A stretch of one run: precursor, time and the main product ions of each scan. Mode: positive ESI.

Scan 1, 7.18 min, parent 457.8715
133.086 16
159.122 9
166.085 8
274.184 9
285.278 13
287.173 9
298.172 8
340.205 8
340.709 13
351.201 39
351.693 13
367.369 8
377.207 14
378.228 11
382.789 9
396.263 8
421.234 10
425.111 9
438.320 8
446.831 72
447.332 49
447.833 33
448.333 23
449.309 100
449.808 52
455.349 24
455.844 13
456.350 24

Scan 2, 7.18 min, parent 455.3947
113.132 9
133.085 16
141.112 15
149.059 11
177.114 14
221.140 9
241.138 9
265.161 9
276.152 12
292.178 9
298.162 9
330.234 8
340.207 32
348.722 14
351.196 11
351.706 9
352.193 9
435.294 10
437.334 12
438.312 9
438.817 8
446.832 100
447.333 64
447.836 22
449.308 47
449.810 48
450.303 13
453.321 12

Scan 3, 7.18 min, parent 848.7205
97.101 18
117.095 19
127.155 20
129.068 20
133.085 36
177.108 32
221.137 34
241.259 19
263.159 25
277.217 21
279.097 18
281.174 18
283.171 18
330.297 23
352.015 28
417.371 20
449.734 19
459.253 20
509.329 19
523.266 23
617.391 21
624.536 20
626.609 19
640.632 19
706.166 20
831.600 100
832.611 82
846.541 19

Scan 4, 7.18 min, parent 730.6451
115.110 14
123.112 10
158.111 10
173.153 100
184.079 11
199.091 11
231.195 24
237.117 11
289.232 26
290.240 11
291.169 13
307.249 11
347.278 11
349.272 12
368.280 11
401.226 11
415.215 12
419.306 11
439.217 12
483.345 13
525.383 11
549.235 12
687.733 11
713.549 28
714.539 16
716.538 11
720.820 14
728.444 11

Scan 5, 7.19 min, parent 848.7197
87.042 12
115.077 14
133.086 36
177.113 56
221.140 19
223.149 14
265.166 14
285.282 27
286.281 19
329.302 19
337.114 15
353.213 13
411.942 16
443.293 16
461.380 18
534.031 14
543.204 13
562.354 13
617.372 22
620.671 15
634.127 13
671.454 17
687.577 14
813.567 18
831.602 100
832.601 60
833.595 21
845.618 14

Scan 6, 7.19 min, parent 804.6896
125.057 20
133.086 71
142.077 16
177.110 41
178.112 19
221.139 16
238.923 15
241.141 16
265.157 42
282.957 15
285.280 20
294.978 17
309.190 21
459.287 18
469.295 16
529.332 18
540.376 19
591.366 25
594.236 17
611.325 16
648.111 16
705.110 16
724.442 16
787.572 100
788.579 76
789.602 24
790.596 21
803.150 16

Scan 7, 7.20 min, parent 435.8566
133.085 26
146.091 10
163.092 11
177.109 13
179.003 10
188.098 12
196.015 16
210.110 11
221.140 15
230.155 13
308.144 11
324.154 11
329.186 34
329.690 10
353.240 11
354.144 17
413.266 9
416.312 9
416.797 15
419.225 19
424.817 40
425.320 32
427.295 100
427.797 39
428.303 31
428.792 9
433.333 20
433.830 19

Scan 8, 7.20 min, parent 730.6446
99.088 24
101.097 23
102.101 28
173.152 63
177.114 27
231.199 100
232.192 28
261.151 25
308.170 28
338.100 23
347.276 22
349.269 22
350.298 22
366.295 32
409.259 26
416.076 24
419.331 22
434.070 37
438.056 22
465.311 23
465.375 29
473.352 31
476.320 22
479.258 23
481.362 23
713.544 62
714.549 28
728.500 22

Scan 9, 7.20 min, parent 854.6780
105.069 43
136.114 36
152.114 38
207.121 38
225.080 38
234.053 45
258.983 39
263.221 39
301.077 39
313.198 36
329.225 36
347.174 36
365.135 36
366.135 43
435.322 39
513.277 41
515.287 36
686.425 39
709.165 39
709.292 54
713.407 41
752.863 43
772.884 39
850.631 100
850.767 41
851.622 79
852.575 50
852.647 57

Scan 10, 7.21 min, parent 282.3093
95.085 30
97.101 24
100.075 29
111.080 21
111.116 20
114.090 27
121.100 33
124.118 20
125.097 27
125.132 26
128.109 27
129.113 22
135.115 76
142.120 20
149.131 41
153.127 25
156.140 38
163.147 40
170.152 19
181.159 20
198.186 21
212.201 33
240.231 21
243.233 28
247.242 93
248.244 22
265.253 100
266.256 27

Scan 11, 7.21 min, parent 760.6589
111.085 10
113.132 7
133.084 8
177.115 15
203.029 9
205.154 8
219.129 7
221.140 9
222.150 10
245.131 8
261.170 8
337.216 8
414.872 7
417.375 8
429.113 7
435.135 7
441.265 11
445.112 9
449.000 7
467.144 7
516.258 7
547.332 10
673.583 7
723.500 8
743.552 100
744.554 47
745.569 8
753.468 7

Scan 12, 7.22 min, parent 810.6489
121.065 51
165.160 46
192.095 46
269.147 54
313.209 46
318.190 51
337.111 56
354.246 49
399.281 46
411.362 49
441.094 46
448.221 56
451.325 66
479.031 59
493.344 49
500.181 56
505.312 46
518.062 66
521.634 66
529.108 49
605.460 68
627.087 56
685.373 51
685.436 51
692.486 51
806.611 81
807.501 54
807.617 100

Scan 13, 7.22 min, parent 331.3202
105.034 31
106.033 5
149.059 100
150.065 11
313.274 9

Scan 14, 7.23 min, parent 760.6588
117.090 7
133.086 23
175.097 5
177.113 23
197.225 6
221.135 23
241.255 5
265.165 6
283.178 5
285.278 23
309.191 6
329.308 11
330.309 5
353.215 4
419.298 5
441.268 5
449.305 8
523.403 6
547.325 6
699.522 5
743.552 100
744.555 39
745.563 8
746.555 5
756.511 5
758.477 5

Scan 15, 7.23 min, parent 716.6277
117.094 8
127.149 9
133.084 19
177.111 16
231.193 15
234.190 12
265.165 17
285.273 13
288.303 8
309.194 9
329.302 53
330.302 9
353.212 14
442.264 10
459.283 12
470.325 9
485.291 9
602.255 8
611.335 9
612.496 8
629.200 9
655.496 18
682.451 8
699.519 100
700.529 48
701.519 18
702.530 14
713.452 11

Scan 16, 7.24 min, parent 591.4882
119.082 5
127.034 5
145.099 5
271.206 5
411.362 100
412.366 41
413.369 11
429.371 19
430.375 8

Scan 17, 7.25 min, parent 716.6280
113.133 5
117.093 8
133.086 19
175.100 5
177.113 18
197.223 5
221.139 11
223.155 4
241.251 9
265.165 22
265.199 5
267.181 5
285.279 20
286.283 6
309.189 6
329.306 11
330.310 11
353.219 5
373.326 4
397.251 12
479.403 4
503.307 6
505.312 5
611.482 4
699.525 100
700.529 40
702.539 5
714.432 7

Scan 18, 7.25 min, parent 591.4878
109.102 7
117.093 10
123.079 8
123.115 7
141.060 7
145.050 7
158.108 7
179.014 8
188.099 7
214.173 7
215.143 7
261.115 9
275.278 8
293.208 8
355.130 7
359.199 10
395.358 8
411.362 100
412.364 36
413.369 7
429.372 22
431.373 7
466.942 7
508.818 9
537.367 7
577.457 7
589.393 10
589.496 8

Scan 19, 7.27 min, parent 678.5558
337.105 46
338.107 8
365.135 100
366.140 21

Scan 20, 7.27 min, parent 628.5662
133.088 18
161.117 7
171.117 6
177.113 12
204.181 7
221.140 11
241.256 17
246.103 6
261.189 6
265.162 15
283.176 7
285.282 10
309.193 10
329.306 26
335.178 7
353.221 6
371.225 7
391.351 7
397.246 7
415.258 26
416.256 7
435.090 6
506.426 7
523.428 7
536.349 7
611.472 100
612.475 24
625.356 7

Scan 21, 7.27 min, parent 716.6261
107.088 54
125.064 42
133.090 50
216.118 38
220.146 38
221.157 50
227.127 40
231.199 46
241.119 44
285.279 40
290.125 56
327.200 38
330.304 38
346.191 46
354.164 46
373.192 40
425.300 38
430.247 38
433.329 42
440.364 38
563.397 44
602.387 40
611.473 64
618.815 46
646.184 42
674.363 42
699.530 100
700.520 90

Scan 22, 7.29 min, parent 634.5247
166.956 51
177.109 62
186.119 59
215.023 69
223.145 44
229.166 62
242.923 51
261.102 100
265.156 51
274.905 59
293.170 56
295.237 49
307.265 59
311.192 49
331.154 56
337.100 59
343.720 51
349.249 51
365.131 51
391.288 49
417.281 59
487.062 51
520.627 49
570.868 64
598.489 51
614.489 72
631.497 67
632.432 95

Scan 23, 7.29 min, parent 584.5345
97.064 6
107.082 6
127.144 6
133.086 18
134.085 5
139.146 10
141.163 6
177.113 10
178.117 6
190.130 5
197.224 5
221.141 10
241.244 6
242.263 5
253.133 5
270.290 5
285.280 12
309.207 7
329.308 17
337.097 9
371.224 29
374.329 5
393.040 5
525.419 5
532.378 5
567.445 100
568.448 29
569.454 11

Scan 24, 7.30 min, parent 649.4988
337.105 100
338.108 17
339.108 8
524.244 4

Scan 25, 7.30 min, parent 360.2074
105.033 18
106.039 5
163.075 100
164.076 13
250.092 6

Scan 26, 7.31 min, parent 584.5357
133.086 18
134.088 4
177.112 21
221.137 7
285.278 9
309.187 5
329.304 9
371.227 21
523.416 5
567.446 100
568.450 35
569.452 10

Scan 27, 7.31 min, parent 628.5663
100.020 12
117.093 11
125.135 13
133.084 21
141.161 13
177.108 55
199.024 12
199.060 12
205.123 14
221.137 24
223.151 14
227.121 12
247.115 15
265.164 23
267.151 21
281.191 13
283.211 14
285.279 18
286.283 18
329.304 40
337.109 18
353.220 12
370.787 13
576.836 15
611.474 100
612.483 43
613.489 18
625.366 14

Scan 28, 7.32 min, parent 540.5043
133.084 22
177.111 16
221.137 11
239.152 6
241.253 5
284.685 4
285.280 16
286.284 4
327.197 8
328.201 10
329.305 12
330.312 5
391.340 6
450.438 4
523.419 100
524.424 41
525.428 9

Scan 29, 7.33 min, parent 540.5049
133.087 17
177.112 15
197.224 4
221.140 8
265.162 5
285.278 12
327.200 20
329.305 5
330.309 5
523.421 100
524.425 24
525.428 6

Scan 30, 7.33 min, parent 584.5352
95.051 7
131.068 5
133.087 13
135.079 5
141.161 9
177.111 9
219.124 7
221.135 6
222.140 5
226.167 5
243.220 6
244.037 5
267.148 5
285.280 27
327.204 6
329.308 18
338.719 5
341.182 5
365.147 5
371.226 18
372.231 7
373.234 6
386.291 7
479.400 7
567.447 100
568.452 38
569.451 8
582.456 7

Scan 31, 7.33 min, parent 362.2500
105.033 26
106.038 4
163.076 100
164.080 9
165.079 6
203.075 9
204.079 5
232.076 25
233.082 7
250.086 21
251.091 4
319.195 4

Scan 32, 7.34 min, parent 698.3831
97.103 7
105.035 10
126.106 6
141.114 8
160.120 8
163.071 7
169.015 7
169.118 6
177.090 8
187.110 6
243.044 7
273.118 6
298.729 7
337.104 100
337.176 8
338.013 7
338.106 16
339.108 9
340.217 7
353.267 13
379.146 6
381.116 15
466.345 6
509.307 6
577.285 6
616.809 7
623.285 6
696.451 8

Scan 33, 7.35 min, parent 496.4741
133.086 17
177.112 22
197.225 5
221.136 6
239.149 5
241.251 8
265.163 4
283.176 26
285.278 15
329.308 13
479.395 100
480.396 25
481.406 8

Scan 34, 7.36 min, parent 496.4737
133.085 10
177.112 12
197.227 5
221.138 10
283.174 26
284.175 6
285.277 12
329.306 8
479.395 100
480.396 29
481.400 6

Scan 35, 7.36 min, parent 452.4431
133.086 17
177.112 9
197.224 7
221.136 6
239.149 39
240.153 6
285.279 10
329.302 4
435.368 100
436.370 18

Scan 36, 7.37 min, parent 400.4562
99.076 14
141.126 13
149.134 14
159.115 14
163.069 13
296.289 15
302.037 12
352.392 8
352.833 12
362.311 14
364.398 26
367.415 13
382.405 100
383.320 12
383.407 34
384.406 22

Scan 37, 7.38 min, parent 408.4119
133.085 25
134.088 4
177.110 9
195.122 33
196.125 6
197.227 6
285.277 8
391.342 100
392.345 26
393.345 5

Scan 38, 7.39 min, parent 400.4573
109.100 12
113.087 9
115.077 10
133.086 10
155.063 10
157.117 9
175.143 10
192.782 11
261.101 8
283.891 11
296.308 11
352.389 10
364.393 9
382.405 100
383.412 19
383.864 10
384.411 7

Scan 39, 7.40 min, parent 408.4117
107.072 5
117.090 5
125.130 5
127.147 6
133.085 11
137.125 5
151.098 5
155.187 5
177.113 8
178.124 6
195.122 39
195.214 6
197.228 5
210.147 5
241.253 5
251.045 4
285.279 21
293.031 5
319.184 5
347.310 7
360.236 5
367.194 6
391.340 100
392.344 29
393.348 10

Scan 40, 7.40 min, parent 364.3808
97.111 6
107.067 10
109.100 7
113.134 7
117.063 7
133.085 37
141.164 7
147.029 7
147.085 7
151.097 100
152.104 7
158.934 7
163.076 7
164.083 12
165.081 6
203.188 10
243.103 13
264.826 8
277.217 8
285.279 10
286.284 7
321.204 7
347.315 75
347.368 8
348.316 13
349.325 7
350.331 7
362.246 8

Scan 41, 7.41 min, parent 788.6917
115.110 88
116.120 24
117.091 24
159.142 24
173.152 97
175.133 38
201.167 27
211.137 32
231.194 100
233.173 26
245.140 34
273.141 28
289.236 35
290.235 23
291.220 28
347.287 23
348.265 23
407.312 23
425.292 36
437.265 23
474.330 27
487.314 22
495.347 23
575.452 23
756.435 23
771.582 67
772.581 86
773.590 39

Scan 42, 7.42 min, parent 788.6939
115.110 19
117.091 13
128.958 12
173.154 59
174.159 15
191.164 12
231.195 100
232.196 21
233.174 32
234.181 12
249.208 18
264.134 12
289.241 38
293.212 14
347.273 12
353.068 15
405.320 18
406.304 14
406.336 13
425.288 12
541.273 13
556.214 14
658.029 15
763.368 14
771.582 56
772.569 23
773.590 15
774.587 14

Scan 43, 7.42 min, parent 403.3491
115.113 4
124.076 5
161.997 5
171.089 5
171.138 100
172.144 12
173.149 10
203.174 4
214.152 5
259.159 5
275.284 4
293.266 4
321.197 4
348.871 5
361.210 4
368.345 4
382.407 11
384.411 5
387.021 4
400.418 7
401.418 11

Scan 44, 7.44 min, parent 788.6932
97.101 14
105.065 15
107.086 14
115.112 44
117.088 26
173.152 100
175.143 16
199.127 12
231.198 55
233.181 19
235.192 15
249.197 23
289.240 54
291.217 14
309.229 23
351.206 13
405.316 24
407.299 19
438.031 19
463.361 17
483.395 14
511.773 15
523.379 15
672.381 15
771.580 52
772.593 18
773.597 17
781.319 15

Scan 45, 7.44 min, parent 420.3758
105.071 6
109.068 6
123.123 7
127.108 6
151.098 6
171.137 100
172.141 13
183.145 6
201.170 7
222.898 7
226.963 6
231.012 6
261.119 6
325.200 7
337.105 12
378.987 6
403.306 4

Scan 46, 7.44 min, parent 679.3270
337.104 61
338.109 11
365.136 100
366.139 19

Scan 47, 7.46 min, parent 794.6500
175.130 41
176.134 41
257.166 49
273.216 59
308.197 39
337.104 100
385.224 45
405.266 51
437.278 41
450.118 27
451.333 43
467.268 43
480.311 39
481.275 84
483.274 39
632.530 45
708.530 45
752.415 39
790.616 31
791.601 59
792.547 51
792.623 35

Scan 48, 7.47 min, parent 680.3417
337.105 43
338.107 8
365.136 100
366.138 27
367.145 6

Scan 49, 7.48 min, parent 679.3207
337.106 58
338.105 11
365.136 100
366.140 25
367.138 7

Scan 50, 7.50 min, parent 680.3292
337.104 43
338.108 13
365.136 100
366.138 26
367.140 6

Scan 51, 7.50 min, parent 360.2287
105.033 45
106.035 6
163.075 100
164.078 15

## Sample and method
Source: Homo sapiens
Mass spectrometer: maXis
Preparation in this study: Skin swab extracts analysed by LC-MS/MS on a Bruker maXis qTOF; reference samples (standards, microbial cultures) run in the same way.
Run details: material: skin swab
Dataset: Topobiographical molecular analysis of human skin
